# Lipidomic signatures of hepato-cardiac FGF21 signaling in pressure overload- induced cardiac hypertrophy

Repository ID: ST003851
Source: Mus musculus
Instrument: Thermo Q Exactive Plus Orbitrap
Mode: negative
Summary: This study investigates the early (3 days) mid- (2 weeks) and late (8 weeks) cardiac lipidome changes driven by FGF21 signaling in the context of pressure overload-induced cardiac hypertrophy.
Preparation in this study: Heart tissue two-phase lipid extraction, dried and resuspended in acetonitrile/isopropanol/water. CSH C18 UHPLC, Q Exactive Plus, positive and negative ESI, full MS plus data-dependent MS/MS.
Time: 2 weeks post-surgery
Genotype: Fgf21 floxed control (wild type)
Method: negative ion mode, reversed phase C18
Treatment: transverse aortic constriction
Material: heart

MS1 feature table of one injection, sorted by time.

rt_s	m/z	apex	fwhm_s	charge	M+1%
13	212.910	2.4e5	25	-	-
30	220.832	7.9e4	2	-	-
31	163.896	1.4e5	9	-	-
31	297.870	1.2e5	9	-	-
31	180.858	9.3e4	8	-	-
33	222.884	7.0e4	12	-	-
35	187.097	3.1e5	7	-	-
35	173.081	2.8e5	8	-	-
35	515.018	2.3e5	11	-	-
35	387.009	2.2e5	8	-	-
35	159.065	1.3e5	8	-	-
35	179.013	1.1e5	10	-	-
35	217.013	7.8e4	12	-	-
37	244.964	2.7e5	5	-	-
37	178.977	2.5e5	11	-	-
37	171.065	2.5e5	7	-	-
37	276.954	2.3e5	5	-	-
37	161.934	1.7e5	5	-	-
37	454.927	1.5e5	7	-	-
37	242.176	1.4e5	6	-	-
37	273.956	1.1e5	7	-	-
37	220.887	1.0e5	10	-	-
37	187.941	8.8e4	6	-	-
39	160.891	3.0e5	11	-	-
39	159.893	2.8e5	15	-	-
39	156.894	2.8e5	13	-	-
39	500.920	2.1e5	6	-	-
39	161.893	1.7e5	14	-	-
39	204.940	1.7e5	14	-	-
39	164.894	1.7e5	15	-	-
39	201.940	1.5e5	10	-	-
39	158.892	1.5e5	11	-	-
39	307.902	1.3e5	10	-	-
39	309.905	1.3e5	12	-	-
39	202.939	1.3e5	16	-	-
39	190.887	1.2e5	16	-	-
39	299.876	1.2e5	13	-	-
39	502.918	9.9e4	6	-	-
39	262.930	9.7e4	7	-	-
39	175.968	8.5e4	13	-	-
39	187.888	8.3e4	14	-	-
39	183.855	8.0e4	6	-	-
39	288.937	7.9e4	11	-	-
39	188.887	7.7e4	15	-	-
39	422.887	7.5e4	17	-	-
39	201.112	6.6e4	11	-	-
40	198.941	1.1e5	13	-	-
40	152.034	9.8e4	5	-	-
40	216.853	8.6e4	9	-	-
40	184.889	7.7e4	15	-	-
40	203.940	6.4e4	16	-	-
41	306.910	2.2e5	13	-	-
41	253.145	1.7e5	6	-	-
42	229.861	2.1e5	36	-	-
42	243.160	1.0e5	7	-	-
42	209.154	1.2e5	6	-	-
42	265.148	6.7e4	7	-	-
43	214.050	7.4e4	4	-	-
44	256.906	3.0e5	19	-	-
44	391.107	9.8e4	5	-	-
44	475.131	7.7e4	5	-	-
44	309.166	7.6e4	6	-	-
44	308.905	7.5e4	9	-	-
44	409.097	7.4e4	5	-	-
44	202.858	7.3e4	19	-	-
44	211.133	7.0e4	4	-	-
44	339.054	6.6e4	4	-	-
45	376.099	1.3e5	5	-	-
45	216.845	1.0e5	36	-	-
45	422.105	1.0e5	4	-	-
45	396.099	1.0e5	4	-	-
45	587.359	9.7e4	4	1	45
45	235.134	7.7e4	5	-	-
45	438.099	7.5e4	4	-	-
45	420.890	7.2e4	12	-	-
46	171.946	1.0e5	6	-	-
46	220.887	9.9e4	5	-	-
46	392.094	8.5e4	4	-	-
46	373.143	6.3e4	4	-	-
46	239.067	1.6e5	6	-	-
46	552.077	7.0e4	5	-	-
47	199.864	1.1e5	18	-	-
47	311.164	1.6e5	7	1	20
48	194.081	2.1e5	4	-	-
49	300.784	1.1e5	8	-	-
49	388.156	1.9e5	5	1	21
49	260.899	1.6e5	20	-	-
50	197.856	8.8e4	12	-	-
51	299.777	8.2e4	8	-	-
51	417.876	7.5e4	10	-	-
52	234.820	1.7e5	8	-	-
52	161.912	1.4e5	13	-	-
52	447.162	9.2e4	5	-	-
53	421.886	1.2e5	21	-	-
53	484.328	8.1e4	5	-	-
53	277.875	1.2e5	14	-	-
53	456.834	6.3e4	12	-	-
54	401.881	2.2e5	12	1	33
54	562.316	2.0e5	6	1	33
54	219.832	1.9e5	14	-	-
54	483.312	1.1e5	6	1	34
55	233.154	2.1e5	7	1	17
55	324.898	1.2e5	27	-	-
55	761.260	1.1e5	6	1	46
55	552.310	1.5e5	6	1	35
55	760.262	7.6e4	6	-	-
56	512.300	2.3e5	6	1	19
56	726.311	1.5e5	7	1	47
56	325.181	1.3e5	8	-	-
56	295.228	8.8e4	11	-	-
56	287.013	6.9e4	39	-	-
56	399.010	6.4e4	14	-	-
57	297.879	1.5e5	9	-	-
57	638.259	9.1e4	5	-	-
57	212.997	6.9e4	8	-	-
57	640.327	8.7e4	6	-	-
57	271.228	7.2e4	7	-	-
57	224.998	6.6e4	16	-	-
58	673.208	1.2e5	6	-	-
58	465.018	8.3e4	12	-	-
59	220.887	1.1e5	4	-	-
59	528.310	8.1e4	7	-	-
59	672.210	7.6e4	5	-	-
59	460.329	7.6e4	4	-	-
59	327.234	7.3e4	7	-	-
59	517.031	6.7e4	35	-	-
59	334.824	6.4e4	22	-	-
59	222.884	6.4e4	3	-	-
60	501.282	2.6e5	7	-	-
60	556.326	1.4e5	5	-	-
60	1043.612	8.9e4	4	-	-
60	481.013	6.3e4	17	-	-
60	551.034	6.6e4	35	-	-
61	319.228	2.0e5	6	-	-
61	650.283	8.4e4	9	1	46
61	547.022	6.3e4	30	-	-
62	678.310	1.9e5	8	1	46
62	1083.664	1.2e5	5	1	81
62	333.019	8.3e4	10	-	-
62	230.988	7.8e4	12	-	-
62	486.344	7.2e4	6	-	-
62	451.003	6.6e4	11	-	-
62	614.347	2.9e5	10	1	42
62	713.260	1.7e5	9	1	40
62	712.262	1.3e5	9	-	-
62	303.233	8.6e4	5	-	-
62	504.300	7.2e4	6	-	-
62	492.334	6.9e4	4	-	-
62	389.006	6.7e4	14	-	-
62	528.274	6.5e4	6	-	-
63	332.827	1.7e5	23	-	-
63	256.955	9.5e4	24	-	-
64	279.233	1.9e5	6	1	20
64	297.244	1.0e5	6	-	-
64	359.846	9.3e4	21	-	-
64	301.956	8.8e4	12	-	-
64	488.305	8.3e4	7	-	-
64	526.315	2.8e5	6	1	30
64	322.798	6.9e4	25	-	-
65	468.333	1.5e5	7	1	42
65	514.320	1.0e5	8	-	-
65	349.817	8.6e4	14	-	-
66	417.876	7.2e4	8	-	-
67	250.145	1.4e5	6	-	-
68	215.845	3.2e5	7	-	-
68	552.332	8.4e4	8	1	46
68	249.150	8.2e4	7	-	-
68	526.295	1.5e5	12	-	-
70	199.864	7.3e4	7	-	-
70	220.887	7.1e4	5	-	-
71	212.910	2.9e5	27	-	-
71	456.833	6.7e4	10	-	-
73	188.997	1.7e5	36	-	-
73	959.612	1.0e5	4	1	45
73	245.004	9.2e4	7	-	-
73	235.000	8.0e4	31	-	-
73	298.866	7.6e4	10	-	-
73	257.005	7.3e4	15	-	-
74	291.007	1.4e5	9	-	-
74	792.183	1.4e5	8	1	46
74	337.030	1.0e5	6	-	-
74	501.037	9.0e4	11	-	-
74	450.359	7.7e4	8	-	-
74	529.031	7.2e4	11	-	-
74	417.017	6.9e4	35	-	-
74	230.988	6.9e4	5	-	-
74	170.986	1.8e5	13	-	-
74	226.994	1.3e5	11	-	-
74	340.860	1.2e5	12	-	-
74	274.145	1.0e5	5	-	-
74	369.000	9.7e4	13	-	-
74	437.023	8.8e4	12	-	-
74	497.025	8.8e4	11	-	-
74	565.012	7.9e4	10	-	-
74	321.018	7.7e4	22	-	-
74	303.007	7.4e4	8	-	-
74	223.019	7.4e4	8	-	-
74	298.996	7.2e4	17	-	-
74	367.004	6.5e4	13	-	-
74	593.025	6.4e4	4	-	-
